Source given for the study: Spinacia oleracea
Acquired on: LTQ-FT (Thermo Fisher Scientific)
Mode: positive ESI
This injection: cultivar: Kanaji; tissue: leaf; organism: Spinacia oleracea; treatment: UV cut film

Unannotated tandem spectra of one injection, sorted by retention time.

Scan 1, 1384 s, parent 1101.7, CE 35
[1083.6, 26%], [1073.3, 2%], [1043.4, 23%], [988.4, 5%], [970.5, 5%], [892.3, 5%], [891.2, 7%], [875.5, 2%], [873.6, 3%], [834.3, 2%], [745.3, 2%], [712.4, 3%], [665.3, 100%], [647.3, 27%], [637.2, 3%], [632.3, 3%], [607.2, 10%], [598.3, 2%], [536.3, 3%], [514.2, 5%], [504.1, 7%], [486.3, 9%], [485.2, 20%], [391.2, 2%], [372.3, 3%], [339.1, 5%]

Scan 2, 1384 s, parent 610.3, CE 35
[592.2, 3%], [591.4, 2%], [578.3, 9%], [577.3, 23%], [449.3, 23%], [448.2, 100%], [437.2, 3%], [436.1, 12%], [434.2, 3%], [398.2, 22%], [397.2, 95%], [369.3, 2%], [368.1, 11%], [366.3, 3%], [365.2, 15%], [348.4, 2%], [336.2, 2%], [236.2, 8%], [224.2, 3%], [196.2, 2%], [195.1, 20%], [192.2, 3%], [174.2, 3%]

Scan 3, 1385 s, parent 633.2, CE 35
[617.8, 100%], [615.2, 32%], [614.4, 16%], [611.1, 17%], [604.8, 4%], [600.1, 16%], [591.2, 7%], [588.9, 14%], [578.6, 4%], [573.2, 15%], [554.6, 14%], [545.1, 3%], [539.6, 7%], [515.3, 5%], [510.5, 4%], [509.7, 4%], [475.3, 3%], [457.3, 14%], [437.0, 6%], [422.4, 11%], [416.9, 4%], [396.0, 9%], [389.1, 11%], [365.1, 10%], [361.3, 4%], [309.2, 6%], [269.2, 5%], [209.3, 4%]

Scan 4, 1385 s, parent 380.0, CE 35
[311.9, 100%], [311.1, 20%], [310.1, 4%]

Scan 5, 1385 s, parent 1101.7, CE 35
[1083.6, 26%], [1043.3, 16%], [988.5, 4%], [970.4, 5%], [892.3, 5%], [891.5, 8%], [875.6, 2%], [834.2, 3%], [745.6, 3%], [665.3, 100%], [647.3, 27%], [637.4, 2%], [632.3, 3%], [607.3, 13%], [598.2, 2%], [536.1, 3%], [514.2, 3%], [504.3, 6%], [486.3, 6%], [485.3, 18%], [391.2, 3%], [357.1, 2%], [339.4, 4%]

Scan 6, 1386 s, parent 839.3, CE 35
[821.1, 100%], [820.0, 9%], [807.4, 10%], [806.7, 11%], [803.9, 7%], [803.2, 12%], [789.2, 23%], [779.6, 3%], [771.3, 3%], [765.5, 5%], [745.9, 5%], [718.2, 3%], [707.7, 4%], [693.8, 4%], [677.3, 9%], [660.1, 4%], [659.1, 86%], [657.9, 10%], [651.9, 3%], [644.5, 3%], [640.2, 3%], [627.1, 34%], [611.1, 3%], [522.0, 4%], [520.2, 4%], [508.5, 3%], [506.2, 4%], [378.2, 3%]

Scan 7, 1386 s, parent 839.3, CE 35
[821.3, 100%], [820.3, 18%], [807.2, 12%], [806.2, 11%], [803.4, 3%], [802.0, 6%], [800.3, 4%], [791.2, 3%], [790.5, 7%], [788.9, 35%], [771.1, 4%], [770.1, 3%], [765.2, 3%], [713.7, 4%], [708.4, 3%], [695.2, 6%], [681.4, 4%], [677.3, 2%], [675.7, 4%], [659.2, 72%], [658.6, 39%], [645.4, 2%], [627.2, 26%], [619.4, 4%], [609.1, 2%], [522.1, 9%], [463.3, 2%], [460.3, 3%]

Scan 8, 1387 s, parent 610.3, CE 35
[592.2, 3%], [591.2, 3%], [578.2, 9%], [577.2, 24%], [560.2, 2%], [449.2, 25%], [448.2, 99%], [437.2, 3%], [436.1, 14%], [434.2, 3%], [404.2, 2%], [398.3, 23%], [397.2, 100%], [369.2, 2%], [368.1, 12%], [366.2, 5%], [365.2, 14%], [336.3, 3%], [236.1, 11%], [224.1, 4%], [195.1, 18%], [192.1, 2%], [174.1, 3%]

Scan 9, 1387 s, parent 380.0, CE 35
[312.0, 100%], [311.1, 35%], [310.0, 8%]

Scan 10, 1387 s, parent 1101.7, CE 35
[1083.5, 23%], [1043.3, 13%], [988.1, 2%], [970.5, 4%], [892.3, 4%], [891.4, 6%], [745.4, 3%], [665.2, 100%], [647.2, 22%], [632.5, 3%], [607.2, 11%], [598.3, 3%], [504.3, 4%], [486.3, 7%], [485.2, 16%], [391.3, 3%], [339.2, 6%]

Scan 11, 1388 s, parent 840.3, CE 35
[823.5, 11%], [822.2, 83%], [821.1, 64%], [818.0, 15%], [817.3, 24%], [816.6, 34%], [807.1, 16%], [803.3, 13%], [790.2, 50%], [788.9, 14%], [786.3, 19%], [779.1, 16%], [775.3, 22%], [765.7, 12%], [765.0, 52%], [739.6, 18%], [738.5, 87%], [709.5, 27%], [677.6, 14%], [660.1, 96%], [659.0, 100%], [645.1, 11%], [637.4, 24%], [632.2, 15%], [628.2, 24%], [569.4, 25%], [554.0, 67%], [522.3, 16%]

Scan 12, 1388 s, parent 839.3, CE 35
[821.1, 74%], [820.5, 21%], [817.1, 4%], [807.2, 2%], [806.5, 4%], [795.1, 3%], [789.0, 15%], [786.1, 5%], [784.5, 2%], [768.2, 3%], [764.9, 2%], [752.9, 2%], [737.8, 3%], [707.9, 7%], [689.7, 3%], [677.3, 10%], [659.0, 100%], [627.3, 26%], [608.2, 3%], [580.8, 7%], [579.2, 2%], [522.1, 6%], [473.2, 3%], [451.2, 2%], [338.2, 2%], [325.0, 3%], [319.8, 2%], [301.3, 3%]

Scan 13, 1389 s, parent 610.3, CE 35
[592.2, 3%], [578.2, 7%], [577.3, 23%], [449.3, 24%], [448.2, 91%], [437.2, 2%], [436.1, 13%], [434.2, 3%], [413.2, 2%], [404.3, 2%], [398.2, 23%], [397.2, 100%], [369.2, 2%], [368.1, 10%], [366.2, 4%], [365.2, 14%], [336.2, 2%], [236.2, 9%], [224.1, 3%], [195.1, 16%], [174.2, 2%]

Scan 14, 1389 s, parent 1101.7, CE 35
[1083.6, 21%], [1043.4, 16%], [988.3, 3%], [970.4, 4%], [892.3, 4%], [891.4, 8%], [875.6, 3%], [745.2, 3%], [665.3, 100%], [664.7, 4%], [647.3, 38%], [632.4, 3%], [607.3, 13%], [514.3, 3%], [504.2, 6%], [486.3, 8%], [485.4, 21%], [456.2, 2%], [391.2, 7%], [372.3, 3%], [357.3, 2%], [339.1, 7%]

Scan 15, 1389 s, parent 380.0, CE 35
[311.9, 100%], [311.1, 38%], [310.0, 8%]

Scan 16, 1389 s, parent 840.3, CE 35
[823.2, 10%], [822.2, 46%], [821.1, 44%], [816.8, 13%], [807.8, 15%], [791.4, 10%], [790.3, 10%], [789.4, 12%], [786.3, 16%], [764.8, 11%], [757.1, 26%], [742.6, 13%], [740.5, 9%], [738.4, 93%], [709.0, 11%], [660.2, 27%], [659.4, 14%], [658.6, 13%], [654.5, 11%], [649.0, 10%], [627.3, 10%], [605.1, 10%], [579.4, 11%], [569.3, 10%], [554.4, 100%], [549.8, 10%], [433.7, 11%], [370.4, 10%]

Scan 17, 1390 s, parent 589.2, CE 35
[571.2, 17%], [559.0, 100%], [545.0, 4%], [540.9, 8%], [523.4, 5%], [522.5, 5%], [490.8, 8%], [442.1, 4%], [419.1, 4%], [417.2, 17%], [413.2, 5%], [408.3, 7%], [401.1, 15%], [399.2, 22%], [397.5, 8%], [391.2, 4%], [377.0, 4%], [353.1, 10%], [344.1, 6%], [340.7, 7%], [335.1, 6%], [323.2, 33%], [315.0, 4%], [311.2, 32%], [303.3, 5%], [291.2, 10%], [211.1, 8%], [174.9, 4%]

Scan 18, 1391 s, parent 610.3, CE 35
[592.3, 3%], [591.3, 2%], [578.3, 9%], [577.2, 26%], [449.3, 24%], [448.1, 98%], [437.3, 2%], [436.2, 13%], [434.2, 4%], [404.1, 2%], [398.3, 23%], [397.2, 100%], [369.2, 3%], [368.2, 11%], [366.2, 6%], [365.3, 13%], [348.1, 2%], [336.3, 2%], [236.2, 10%], [224.2, 3%], [195.1, 18%], [192.2, 2%], [174.1, 3%]

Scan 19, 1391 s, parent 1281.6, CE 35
[1115.4, 100%], [961.8, 59%]

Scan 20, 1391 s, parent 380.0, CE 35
[312.0, 100%], [311.2, 50%], [310.0, 12%]

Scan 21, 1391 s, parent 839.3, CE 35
[822.0, 10%], [821.0, 100%], [816.8, 10%], [809.8, 7%], [806.9, 13%], [789.0, 41%], [775.0, 7%], [771.3, 5%], [765.5, 20%], [757.8, 14%], [749.5, 12%], [708.2, 28%], [699.5, 15%], [694.7, 15%], [687.5, 6%], [676.8, 12%], [671.1, 7%], [663.2, 9%], [659.0, 61%], [640.3, 11%], [627.5, 41%], [591.4, 7%], [582.4, 10%], [563.2, 11%], [462.3, 6%], [371.1, 5%], [367.9, 9%], [347.3, 5%]

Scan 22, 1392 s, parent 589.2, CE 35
[580.3, 19%], [572.0, 6%], [571.2, 21%], [559.2, 100%], [558.5, 7%], [545.4, 6%], [541.1, 29%], [529.1, 17%], [523.0, 11%], [505.2, 14%], [487.2, 8%], [416.3, 9%], [400.9, 15%], [397.2, 18%], [387.0, 6%], [377.5, 7%], [341.2, 7%], [333.1, 10%], [325.5, 9%], [323.1, 61%], [321.3, 16%], [311.0, 28%], [291.2, 10%], [247.3, 7%], [203.4, 6%], [196.9, 12%], [191.2, 7%], [189.2, 8%]

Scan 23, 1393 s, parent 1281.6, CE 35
[1191.6, 100%]

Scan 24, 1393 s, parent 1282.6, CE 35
[1194.5, 100%], [798.3, 7%]

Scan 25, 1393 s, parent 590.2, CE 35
[572.0, 28%], [567.0, 19%], [560.1, 100%], [558.7, 7%], [542.2, 39%], [524.3, 17%], [506.2, 14%], [494.7, 7%], [488.1, 8%], [462.3, 9%], [460.9, 18%], [443.2, 15%], [420.8, 8%], [419.9, 9%], [360.3, 17%], [354.0, 10%], [348.1, 14%], [327.8, 8%], [324.2, 61%], [323.2, 31%], [312.1, 7%], [311.0, 29%], [292.1, 7%], [289.2, 11%], [280.0, 21%], [237.5, 8%], [230.2, 10%], [203.2, 22%]

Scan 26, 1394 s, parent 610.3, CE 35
[592.3, 2%], [591.3, 3%], [578.3, 9%], [577.2, 21%], [560.2, 2%], [449.2, 21%], [448.2, 100%], [437.2, 2%], [436.1, 14%], [434.1, 4%], [398.2, 26%], [397.2, 93%], [380.2, 2%], [369.2, 4%], [368.2, 13%], [366.2, 5%], [365.2, 14%], [236.1, 10%], [224.3, 2%], [196.2, 2%], [195.2, 18%], [174.2, 3%]

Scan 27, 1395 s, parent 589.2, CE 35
[573.0, 15%], [571.3, 24%], [565.4, 65%], [561.5, 8%], [559.0, 10%], [543.3, 12%], [541.2, 10%], [522.7, 9%], [511.3, 16%], [504.9, 7%], [442.2, 19%], [419.4, 8%], [390.3, 36%], [377.2, 41%], [353.5, 12%], [335.2, 13%], [327.3, 43%], [323.2, 78%], [321.2, 37%], [311.4, 100%], [275.1, 9%], [271.3, 26%]

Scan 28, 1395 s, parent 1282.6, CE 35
[1040.2, 100%]

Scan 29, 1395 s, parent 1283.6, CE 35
[1119.4, 100%], [833.5, 38%], [810.3, 65%]

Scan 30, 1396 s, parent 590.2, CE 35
[572.3, 30%], [560.0, 100%], [559.0, 16%], [542.1, 60%], [524.3, 34%], [506.3, 27%], [505.6, 14%], [505.0, 13%], [460.5, 26%], [431.1, 20%], [420.1, 27%], [401.8, 16%], [396.2, 15%], [366.4, 26%], [355.1, 15%], [342.5, 13%], [336.2, 17%], [333.1, 19%], [324.3, 50%], [323.3, 38%], [312.3, 72%], [311.2, 21%], [304.1, 48%], [296.1, 33%], [271.2, 14%], [264.3, 18%], [251.3, 23%], [201.2, 14%]

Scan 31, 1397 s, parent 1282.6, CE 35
[553.3, 100%]

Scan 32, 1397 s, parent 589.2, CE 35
[571.2, 16%], [559.3, 100%], [542.5, 22%], [541.2, 53%], [523.2, 45%], [504.7, 11%], [477.5, 17%], [454.5, 11%], [440.9, 11%], [427.6, 9%], [417.1, 8%], [391.3, 12%], [383.3, 34%], [373.2, 10%], [351.3, 20%], [340.9, 11%], [335.1, 7%], [333.6, 4%], [323.0, 19%], [317.5, 8%], [311.0, 7%], [302.5, 22%], [293.2, 7%], [203.2, 7%]

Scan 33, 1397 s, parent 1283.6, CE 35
[1144.9, 100%]

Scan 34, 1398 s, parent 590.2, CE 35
[572.3, 18%], [569.2, 13%], [559.9, 100%], [557.4, 15%], [542.3, 14%], [536.9, 15%], [531.3, 6%], [505.8, 6%], [495.7, 9%], [463.2, 10%], [425.2, 9%], [424.2, 19%], [368.9, 5%], [366.3, 11%], [335.4, 12%], [324.3, 37%], [310.4, 13%], [234.4, 16%], [229.4, 7%], [191.3, 7%]

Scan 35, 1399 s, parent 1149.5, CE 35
[987.3, 100%]

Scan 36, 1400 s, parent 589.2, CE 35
[570.7, 45%], [566.9, 39%], [556.8, 13%], [541.2, 27%], [522.6, 15%], [521.1, 34%], [486.3, 11%], [469.1, 10%], [460.2, 11%], [441.1, 48%], [426.2, 45%], [419.3, 9%], [416.8, 17%], [399.7, 23%], [383.0, 36%], [368.6, 35%], [365.3, 9%], [341.2, 32%], [323.3, 98%], [319.2, 29%], [318.4, 6%], [311.4, 100%], [291.0, 22%]

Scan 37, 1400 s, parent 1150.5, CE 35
[1118.7, 32%], [1030.4, 60%], [1028.5, 99%], [990.3, 84%], [801.4, 85%], [636.3, 100%], [478.5, 35%]

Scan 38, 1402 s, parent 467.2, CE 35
[458.2, 28%], [451.4, 10%], [450.1, 15%], [449.3, 100%], [442.2, 8%], [439.3, 6%], [432.1, 6%], [431.3, 15%], [425.3, 6%], [418.9, 10%], [414.3, 6%], [406.3, 5%], [387.3, 27%], [362.2, 9%], [361.1, 20%], [350.9, 6%], [339.4, 7%], [309.3, 9%], [305.2, 89%], [295.3, 11%], [284.1, 11%], [259.2, 7%], [225.1, 23%], [211.2, 9%], [181.3, 7%], [177.5, 8%], [167.1, 11%], [150.9, 7%]

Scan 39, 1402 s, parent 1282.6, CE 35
[1126.4, 77%], [886.9, 35%], [810.9, 100%], [629.0, 62%]

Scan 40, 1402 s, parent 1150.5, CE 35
[1081.8, 18%], [988.6, 29%], [916.9, 57%], [824.7, 27%], [812.0, 100%], [480.1, 42%]

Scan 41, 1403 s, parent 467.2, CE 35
[457.6, 7%], [451.2, 33%], [449.3, 71%], [439.1, 8%], [435.4, 9%], [431.8, 14%], [425.2, 18%], [424.3, 9%], [387.2, 26%], [383.3, 12%], [377.0, 8%], [369.4, 8%], [366.8, 6%], [343.2, 33%], [334.4, 7%], [333.3, 6%], [318.4, 8%], [307.9, 8%], [305.0, 72%], [302.1, 7%], [287.2, 22%], [245.1, 10%], [225.1, 25%], [207.4, 50%], [203.1, 100%], [179.3, 11%], [147.0, 17%], [143.2, 7%]

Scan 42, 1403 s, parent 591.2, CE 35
[573.3, 100%], [562.0, 30%], [560.7, 16%], [559.4, 58%], [547.3, 20%], [546.1, 18%], [543.4, 33%], [541.3, 38%], [531.2, 18%], [524.9, 24%], [433.3, 14%], [425.3, 12%], [379.4, 19%], [347.2, 20%], [331.0, 17%], [324.4, 9%], [318.2, 14%], [291.3, 13%], [264.2, 22%], [235.5, 47%], [219.3, 14%], [213.0, 16%], [181.0, 9%]

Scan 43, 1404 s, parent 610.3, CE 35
[592.2, 3%], [591.3, 2%], [578.2, 7%], [577.2, 22%], [449.2, 22%], [448.2, 100%], [437.2, 3%], [436.2, 12%], [434.3, 3%], [398.2, 22%], [397.2, 96%], [369.3, 3%], [368.2, 12%], [366.2, 5%], [365.2, 13%], [348.2, 2%], [336.1, 2%], [236.3, 10%], [224.1, 2%], [195.1, 19%], [174.2, 2%]

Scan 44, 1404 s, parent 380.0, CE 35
[312.0, 100%], [311.2, 36%], [310.1, 10%]

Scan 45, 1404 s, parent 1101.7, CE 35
[1083.7, 21%], [1083.0, 3%], [1073.4, 3%], [1043.3, 16%], [988.4, 4%], [970.3, 3%], [892.3, 4%], [891.3, 5%], [834.4, 2%], [745.5, 4%], [665.2, 100%], [647.4, 22%], [637.3, 3%], [632.1, 4%], [607.3, 12%], [598.3, 2%], [514.1, 2%], [504.3, 5%], [486.3, 8%], [485.3, 14%], [391.3, 5%], [357.1, 2%], [339.1, 5%]

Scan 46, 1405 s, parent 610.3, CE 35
[592.3, 3%], [591.2, 3%], [578.2, 8%], [577.2, 25%], [449.2, 25%], [448.2, 98%], [437.2, 2%], [436.2, 11%], [434.2, 2%], [398.2, 26%], [397.2, 100%], [369.2, 2%], [368.2, 12%], [366.3, 6%], [365.2, 13%], [348.2, 3%], [336.2, 3%], [236.2, 10%], [224.3, 4%], [195.1, 17%], [192.2, 3%], [174.2, 3%]

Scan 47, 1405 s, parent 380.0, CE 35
[312.0, 100%], [311.2, 39%], [310.0, 8%]

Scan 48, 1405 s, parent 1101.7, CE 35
[1083.6, 21%], [1043.4, 17%], [988.4, 3%], [970.4, 2%], [892.4, 3%], [891.4, 6%], [834.1, 3%], [745.2, 3%], [665.3, 100%], [647.2, 24%], [637.2, 3%], [632.2, 3%], [607.3, 15%], [598.3, 4%], [536.2, 2%], [535.3, 2%], [514.4, 5%], [504.3, 4%], [486.2, 7%], [485.3, 20%], [391.1, 3%], [372.3, 4%], [339.2, 8%]

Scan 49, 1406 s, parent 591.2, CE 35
[573.1, 74%], [491.3, 25%], [478.5, 46%], [463.7, 16%], [449.1, 28%], [443.1, 81%], [419.3, 100%], [411.2, 21%], [405.1, 13%], [404.3, 22%], [385.2, 17%], [380.7, 14%], [379.5, 72%], [348.6, 37%], [343.2, 37%], [308.2, 20%], [289.1, 19%], [249.1, 67%], [233.2, 14%], [193.0, 49%]

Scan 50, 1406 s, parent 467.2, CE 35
[458.1, 8%], [450.8, 18%], [449.8, 9%], [449.1, 100%], [448.1, 30%], [441.9, 17%], [438.4, 8%], [423.3, 8%], [406.4, 8%], [403.6, 12%], [391.2, 18%], [387.0, 42%], [385.2, 7%], [368.7, 6%], [367.3, 7%], [350.0, 9%], [346.1, 9%], [331.0, 7%], [318.2, 27%], [302.1, 78%], [284.1, 45%], [256.3, 22%], [243.4, 7%], [224.8, 15%], [211.2, 6%], [207.3, 12%], [206.6, 15%], [203.2, 35%]

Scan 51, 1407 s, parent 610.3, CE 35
[592.2, 3%], [591.2, 2%], [578.2, 7%], [577.2, 22%], [449.2, 19%], [448.2, 98%], [437.2, 3%], [436.2, 13%], [434.1, 3%], [404.2, 2%], [398.2, 21%], [397.2, 100%], [369.2, 2%], [368.2, 12%], [366.3, 4%], [365.2, 15%], [348.2, 3%], [337.2, 2%], [336.2, 3%], [236.2, 9%], [224.1, 3%], [195.1, 17%], [192.2, 3%], [174.2, 3%]
